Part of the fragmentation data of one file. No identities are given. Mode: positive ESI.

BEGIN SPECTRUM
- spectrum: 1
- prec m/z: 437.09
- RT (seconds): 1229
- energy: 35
       mz Intensity
   309.02     0.219
   345.05     1.000
   362.95     0.027
   408.73     0.030
END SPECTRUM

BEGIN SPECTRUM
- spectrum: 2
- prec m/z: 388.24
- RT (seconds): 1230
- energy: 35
       mz Intensity
   257.90     0.794
   259.98     0.661
   315.04     1.000
   324.81     0.817
   328.96     0.617
   332.81     0.524
   342.80     0.735
   360.93     0.612
   370.81     0.699
   379.51     0.676
END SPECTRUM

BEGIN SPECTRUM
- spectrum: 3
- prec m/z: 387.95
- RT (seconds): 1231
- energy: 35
       mz Intensity
   256.93     0.451
   258.09     1.000
   260.10     0.629
   277.78     0.721
   303.09     0.505
   313.30     0.397
   314.07     0.385
   325.06     0.717
   342.84     0.442
   370.21     0.894
END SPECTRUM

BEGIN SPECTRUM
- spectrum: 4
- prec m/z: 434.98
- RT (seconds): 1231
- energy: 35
       mz Intensity
   307.00     1.000
   378.67     0.020
END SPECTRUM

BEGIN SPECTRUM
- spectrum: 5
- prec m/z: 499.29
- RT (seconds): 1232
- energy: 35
       mz Intensity
   313.97     0.046
   348.99     0.045
   370.94     0.176
   388.93     0.055
   425.01     0.082
   435.82     0.066
   439.08     0.034
   481.04     0.081
   489.78     1.000
   490.52     0.787
END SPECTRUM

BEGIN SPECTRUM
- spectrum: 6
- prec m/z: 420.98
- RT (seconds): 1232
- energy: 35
       mz Intensity
   307.13     0.839
   328.99     0.355
   331.05     1.000
   344.86     0.576
   346.07     0.472
   346.98     0.464
   378.39     0.384
   402.33     0.864
   403.15     0.812
   412.16     0.494
END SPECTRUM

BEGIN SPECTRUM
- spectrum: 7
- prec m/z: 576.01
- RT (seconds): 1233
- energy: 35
       mz Intensity
   290.10     0.084
   307.08     1.000
   307.96     0.651
   390.84     0.465
   426.23     0.065
   447.12     0.097
   448.19     0.103
   512.13     0.061
   558.00     0.659
   559.20     0.213
END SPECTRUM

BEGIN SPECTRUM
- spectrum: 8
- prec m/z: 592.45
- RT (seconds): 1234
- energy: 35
       mz Intensity
   390.17     0.103
   408.21     0.223
   410.27     0.097
   428.22     0.098
   443.01     0.095
   464.36     0.274
   465.12     0.223
   574.42     0.553
   582.91     0.353
   583.62     1.000
END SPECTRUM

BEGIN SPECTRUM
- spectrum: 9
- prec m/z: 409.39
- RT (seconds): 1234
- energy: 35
       mz Intensity
   207.89     0.158
   281.08     0.133
   294.33     0.350
   344.99     0.246
   345.99     0.213
   348.98     0.128
   351.83     1.000
   390.93     0.226
   392.09     0.164
   394.42     0.114
END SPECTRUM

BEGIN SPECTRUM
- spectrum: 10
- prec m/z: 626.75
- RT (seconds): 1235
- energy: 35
       mz Intensity
   476.05     0.273
   498.32     0.332
   499.05     1.000
   552.91     0.359
   554.10     0.912
   562.30     0.674
   563.01     0.449
   608.26     0.397
   609.28     0.822
   617.71     0.713
END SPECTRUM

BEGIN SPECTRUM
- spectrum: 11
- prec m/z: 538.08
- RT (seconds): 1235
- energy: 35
       mz Intensity
   282.13     0.228
   298.70     0.327
   299.89     0.284
   300.66     0.258
   409.98     0.507
   475.09     0.228
   477.36     0.239
   519.35     0.877
   520.20     1.000
   521.01     0.621
END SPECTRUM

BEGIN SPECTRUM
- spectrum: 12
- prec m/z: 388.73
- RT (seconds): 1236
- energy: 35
       mz Intensity
   257.95     0.236
   260.92     0.313
   314.97     0.844
   325.02     0.323
   328.52     0.293
   329.13     1.000
   332.95     0.335
   370.16     0.244
   371.16     0.404
   388.91     0.256
END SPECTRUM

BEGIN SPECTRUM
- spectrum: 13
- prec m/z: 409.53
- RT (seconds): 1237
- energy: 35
       mz Intensity
   282.06     0.144
   294.05     0.813
   295.13     0.222
   299.97     0.133
   345.10     0.260
   346.11     0.245
   347.17     0.131
   351.69     1.000
   391.12     0.220
   392.16     0.234
END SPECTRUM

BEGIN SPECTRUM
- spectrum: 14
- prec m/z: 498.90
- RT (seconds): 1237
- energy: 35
       mz Intensity
   349.09     0.040
   370.83     0.103
   388.76     0.041
   424.88     0.055
   435.96     0.036
   480.29     0.041
   480.99     0.084
   489.55     0.741
   490.16     1.000
   491.01     0.040
END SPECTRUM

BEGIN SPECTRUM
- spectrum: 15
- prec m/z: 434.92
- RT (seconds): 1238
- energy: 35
       mz Intensity
   307.03     1.000
END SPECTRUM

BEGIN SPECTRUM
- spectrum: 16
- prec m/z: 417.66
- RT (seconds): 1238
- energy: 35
       mz Intensity
   174.99     1.000
   176.01     0.441
   231.93     0.349
   249.74     0.293
   288.74     0.339
   342.95     0.412
   345.14     0.210
   353.77     0.612
   399.27     0.373
   400.35     0.503
END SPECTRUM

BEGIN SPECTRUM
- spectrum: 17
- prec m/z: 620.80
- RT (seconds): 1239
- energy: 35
       mz Intensity
   470.58     0.338
   471.24     0.331
   492.04     0.202
   493.15     0.941
   547.10     0.413
   557.12     0.261
   575.41     0.369
   602.28     0.849
   603.27     1.000
   612.29     0.646
END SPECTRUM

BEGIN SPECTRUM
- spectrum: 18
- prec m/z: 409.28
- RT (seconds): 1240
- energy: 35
       mz Intensity
   281.05     0.106
   294.16     0.883
   345.12     0.209
   346.00     0.201
   351.78     1.000
   352.75     0.119
   353.93     0.145
   391.36     0.253
   392.30     0.183
   401.09     0.107
END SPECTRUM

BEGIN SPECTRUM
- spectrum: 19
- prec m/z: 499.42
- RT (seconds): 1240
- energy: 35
       mz Intensity
   313.87     0.038
   349.05     0.040
   370.94     0.129
   388.71     0.042
   424.96     0.062
   435.32     0.035
   435.97     0.048
   481.11     0.090
   490.19     1.000
   490.92     0.164
END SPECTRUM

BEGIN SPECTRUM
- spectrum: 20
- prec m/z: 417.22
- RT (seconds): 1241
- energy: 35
       mz Intensity
   174.96     1.000
   204.72     0.066
   214.84     0.054
   242.16     0.051
   254.21     0.233
   345.07     0.060
   353.98     0.044
   363.32     0.157
   398.59     0.156
   399.37     0.228
END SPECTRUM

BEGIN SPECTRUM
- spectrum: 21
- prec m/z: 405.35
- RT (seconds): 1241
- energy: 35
       mz Intensity
   277.10     0.126
   289.04     0.337
   328.87     0.189
   331.08     0.241
   341.13     0.222
   344.95     1.000
   346.02     0.304
   387.08     0.280
   388.07     0.317
   396.50     0.150
END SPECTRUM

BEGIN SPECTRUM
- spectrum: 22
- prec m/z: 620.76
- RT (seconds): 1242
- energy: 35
       mz Intensity
   470.89     0.438
   492.29     0.300
   493.09     0.591
   546.88     0.251
   556.52     0.224
   557.64     0.275
   560.25     0.210
   602.20     0.479
   603.30     1.000
   611.95     0.247
END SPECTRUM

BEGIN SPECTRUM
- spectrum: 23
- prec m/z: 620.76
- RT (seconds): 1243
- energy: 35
       mz Intensity
   470.98     0.564
   493.08     0.787
   546.52     0.302
   556.28     0.178
   557.14     0.228
   575.46     0.242
   602.31     0.334
   603.32     1.000
   611.06     0.221
   611.82     0.188
END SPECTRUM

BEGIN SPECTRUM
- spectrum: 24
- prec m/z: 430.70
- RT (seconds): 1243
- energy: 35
       mz Intensity
   244.94     0.470
   301.97     0.316
   303.09     0.348
   342.05     0.409
   344.87     0.385
   355.00     0.515
   356.05     1.000
   359.04     0.300
   359.88     0.700
   413.19     0.437
END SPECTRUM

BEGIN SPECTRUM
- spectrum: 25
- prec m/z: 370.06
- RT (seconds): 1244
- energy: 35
       mz Intensity
   242.09     0.109
   242.95     0.432
   260.62     0.131
   296.11     0.093
   307.04     1.000
   313.79     0.081
   314.87     0.126
   324.82     0.129
   351.82     0.610
   352.69     0.075
END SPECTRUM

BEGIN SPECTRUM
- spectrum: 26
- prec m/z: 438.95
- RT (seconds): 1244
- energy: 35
       mz Intensity
   253.88     0.127
   288.94     0.508
   307.08     0.182
   311.00     0.849
   328.86     0.171
   345.03     0.151
   346.23     0.147
   347.05     1.000
   364.89     0.161
   420.38     0.242
END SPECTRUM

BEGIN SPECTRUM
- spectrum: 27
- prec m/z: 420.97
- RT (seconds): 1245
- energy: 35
       mz Intensity
   307.12     0.735
   331.08     0.471
   345.17     0.557
   346.19     0.342
   346.99     0.353
   356.38     0.362
   365.01     0.338
   402.44     0.848
   403.31     0.351
   411.63     1.000
END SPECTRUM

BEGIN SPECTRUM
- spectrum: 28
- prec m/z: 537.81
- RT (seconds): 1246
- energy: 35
       mz Intensity
   281.12     0.179
   299.01     0.172
   299.81     0.189
   351.78     0.383
   408.89     0.402
   409.95     0.390
   463.99     0.135
   519.33     0.773
   520.13     1.000
   521.16     0.170
END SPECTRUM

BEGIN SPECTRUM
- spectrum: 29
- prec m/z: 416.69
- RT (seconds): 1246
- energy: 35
       mz Intensity
   157.07     0.046
   158.01     0.047
   174.99     1.000
   204.80     0.047
   237.21     0.045
   242.16     0.054
   254.19     0.289
   363.41     0.108
   398.25     0.163
   399.39     0.289
END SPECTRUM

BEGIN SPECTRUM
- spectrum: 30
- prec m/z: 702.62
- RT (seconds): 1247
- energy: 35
       mz Intensity
   307.01     0.604
   435.05     0.499
   535.98     0.508
   574.29     0.913
   575.02     1.000
   628.17     0.322
   638.33     0.997
   639.34     0.329
   684.13     0.601
   685.16     0.651
END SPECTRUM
